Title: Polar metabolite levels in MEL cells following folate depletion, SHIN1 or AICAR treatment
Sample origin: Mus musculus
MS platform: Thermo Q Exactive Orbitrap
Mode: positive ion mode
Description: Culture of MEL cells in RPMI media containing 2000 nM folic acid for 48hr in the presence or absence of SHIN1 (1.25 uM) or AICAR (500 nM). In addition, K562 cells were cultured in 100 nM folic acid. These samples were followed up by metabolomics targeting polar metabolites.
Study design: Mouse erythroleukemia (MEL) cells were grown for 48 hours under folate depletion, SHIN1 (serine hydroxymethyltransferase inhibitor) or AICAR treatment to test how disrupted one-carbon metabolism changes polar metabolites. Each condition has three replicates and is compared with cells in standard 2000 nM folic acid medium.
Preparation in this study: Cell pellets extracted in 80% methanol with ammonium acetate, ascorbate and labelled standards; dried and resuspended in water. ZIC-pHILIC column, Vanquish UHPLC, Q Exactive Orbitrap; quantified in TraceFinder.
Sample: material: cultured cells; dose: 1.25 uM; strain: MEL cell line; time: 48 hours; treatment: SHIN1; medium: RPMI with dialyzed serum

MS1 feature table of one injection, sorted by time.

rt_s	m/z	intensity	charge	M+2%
292	486.161	3.9e5	1	-
292	377.088	3.7e5	-	-
292	438.125	3.3e5	-	-
292	261.072	3.1e5	-	-
292	430.114	3.0e5	-	-
292	348.146	2.7e5	-	-
292	91.717	2.5e5	-	-
294	267.009	1.5e6	-	-
294	158.090	1.0e6	-	-
294	178.118	5.4e5	-	-
294	174.107	3.8e5	-	-
294	502.156	3.5e5	1	-
294	290.068	2.3e5	-	-
294	524.184	2.3e5	-	-
294	553.191	2.1e5	-	-
295	124.085	6.0e5	-	-
295	114.073	5.4e5	-	-
295	291.119	4.0e5	-	-
295	544.167	2.5e5	1	-
297	275.088	1.4e6	-	-
297	176.106	1.1e6	-	-
297	287.124	5.9e5	-	-
297	229.155	5.9e5	-	-
297	166.079	5.2e5	-	-
297	554.193	4.4e5	-	-
297	199.117	3.2e5	-	-
297	414.246	3.1e5	1	-
297	367.104	2.9e5	-	-
297	176.175	2.4e5	-	-
297	511.199	2.4e5	-	-
298	165.066	1.0e6	-	-
298	249.061	5.8e5	-	-
298	347.109	5.6e5	-	-
298	227.139	4.2e5	-	-
298	302.087	2.7e5	-	-
298	237.072	2.7e5	-	-
298	156.029	2.4e5	-	-
298	423.183	2.3e5	-	-
298	773.624	2.3e5	-	-
298	184.061	2.2e5	-	-
299	231.061	7.7e5	-	-
299	496.189	7.4e5	-	-
299	176.107	6.1e5	-	-
299	290.087	5.9e5	-	-
299	216.087	4.2e5	-	-
299	222.061	3.8e5	-	-
299	184.108	3.3e5	-	-
299	120.102	3.3e5	-	-
299	240.142	2.9e5	-	-
299	177.087	2.8e5	-	-
299	493.189	2.8e5	-	-
299	814.633	2.4e5	-	-
299	345.130	2.2e5	-	-
299	203.092	2.2e5	-	-
301	343.114	1.4e6	-	-
301	223.069	1.2e6	-	-
301	204.051	6.4e5	-	-
301	789.620	2.3e5	-	-
301	404.218	2.2e5	-	-
302	197.092	8.8e5	-	-
302	146.045	4.3e5	-	-
302	262.056	3.2e5	-	-
304	254.125	1.2e6	-	-
304	187.108	8.7e5	-	-
304	265.103	6.0e5	-	-
304	344.118	2.3e5	-	-
304	274.054	3.8e5	-	-
305	143.045	3.8e5	-	-
305	273.108	3.7e5	-	-
305	178.071	2.6e5	-	-
305	259.056	2.2e5	-	-
307	253.117	9.3e5	-	-
307	233.077	3.5e5	-	-
307	325.122	3.0e5	-	-
307	251.088	2.9e5	-	-
307	270.120	5.4e5	-	-
308	206.066	7.9e5	-	-
308	202.024	2.4e5	-	-
309	204.087	1.2e6	-	-
309	234.061	1.2e6	1	-
309	401.070	5.9e5	-	-
309	266.087	4.6e5	-	-
309	348.093	4.1e5	1	-
309	216.051	3.5e5	-	-
309	269.136	3.5e5	-	-
309	468.135	2.9e5	-	-
309	305.098	2.7e5	-	-
309	214.032	2.6e5	-	-
309	261.121	2.4e5	-	-
309	294.155	2.3e5	-	-
311	318.082	2.0e6	1	-
311	187.072	1.5e6	-	-
311	238.092	1.3e6	-	-
311	241.082	1.2e6	-	-
311	324.093	7.3e5	-	-
311	118.050	6.1e5	-	-
311	346.075	5.3e5	1	-
311	139.098	5.2e5	-	-
311	246.061	5.0e5	-	-
311	189.074	4.0e5	-	-
311	340.064	3.8e5	-	-
311	358.075	3.6e5	-	-
311	276.090	3.1e5	-	-
311	263.088	2.8e5	-	-
311	278.123	2.7e5	-	-
311	266.104	2.6e5	-	-
311	250.051	2.2e5	-	-
311	782.569	2.2e5	-	-
312	103.039	1.1e6	-	-
312	252.034	7.0e5	-	-
312	283.122	6.5e5	1	-
312	142.061	4.7e5	-	-
312	304.114	4.0e5	1	-
312	132.066	3.5e5	-	-
312	240.098	3.3e5	-	-
312	279.059	3.2e5	-	-
312	119.082	2.7e5	-	-
312	236.077	2.7e5	-	-
312	232.101	2.4e5	-	-
314	264.108	7.4e5	-	-
314	173.100	3.6e5	-	-
314	344.068	2.6e5	-	-
314	184.080	2.3e5	-	-
314	244.191	2.1e5	-	-
315	116.034	5.9e5	-	-
315	85.029	4.6e5	-	-
315	273.119	4.6e5	-	-
315	228.098	3.4e5	-	-
317	112.051	1.5e6	-	-
317	268.103	5.9e5	1	-
317	137.046	4.3e5	-	-
317	203.067	3.4e5	-	-
317	113.035	2.5e5	-	-
318	319.114	6.6e5	1	-
318	150.040	6.1e5	-	-
318	272.075	3.7e5	-	-
318	142.050	3.3e5	-	-
318	150.065	2.7e5	-	-
320	202.071	1.9e6	1	-
320	137.071	1.2e6	-	-
320	173.084	1.0e6	-	-
320	153.066	2.2e5	-	-
321	257.094	7.8e5	1	-
321	301.120	6.0e5	-	-
321	279.159	5.9e5	-	-
321	161.092	3.4e5	-	-
321	252.072	2.9e5	-	-
322	174.090	1.6e6	-	-
322	111.051	8.4e5	-	-
322	242.066	4.8e5	-	-
322	111.050	4.1e5	-	-
322	199.089	3.8e5	-	-
322	108.068	3.5e5	-	-
322	129.059	3.4e5	-	-
322	251.070	3.4e5	-	-
322	270.045	2.5e5	-	-
322	228.162	2.4e5	-	-
324	329.115	3.7e5	-	-
325	173.085	1.3e6	-	-
325	222.097	8.0e5	-	-
325	138.116	6.6e5	-	-
325	221.113	5.3e5	-	-
325	156.085	4.6e5	-	-
325	207.043	3.7e5	-	-
325	81.045	3.0e5	-	-
325	95.060	2.6e5	-	-
325	111.047	2.5e5	-	-
327	112.052	1.7e6	-	-
327	175.096	1.1e6	-	-
327	82.053	9.4e5	-	-
327	86.060	2.9e5	-	-
328	130.063	1.0e6	-	-
328	152.082	7.3e5	-	-
328	285.089	6.9e5	1	-
328	217.098	3.3e5	-	-
328	333.141	3.1e5	1	-
328	173.106	2.8e5	-	-
328	97.040	2.7e5	-	-
328	209.092	2.6e5	-	-
328	132.107	2.5e5	-	-
328	151.048	2.5e5	-	-
328	340.154	2.3e5	1	-
330	101.035	5.0e5	-	-
330	284.105	4.4e5	-	-
330	118.061	2.3e5	-	-
330	139.125	2.1e5	-	-
331	233.040	7.6e5	-	-
331	319.046	3.6e5	-	-
331	91.107	2.7e5	-	-
331	784.585	2.4e5	-	-
331	331.083	2.3e5	-	-
331	782.568	2.3e5	-	-
331	133.099	2.2e5	-	-
331	229.199	2.2e5	-	-
331	154.066	2.2e5	-	-
333	189.087	9.3e5	-	-
333	155.063	6.6e5	-	-
333	243.170	3.4e5	-	-
333	111.087	3.1e5	-	-
333	91.717	2.8e5	-	-
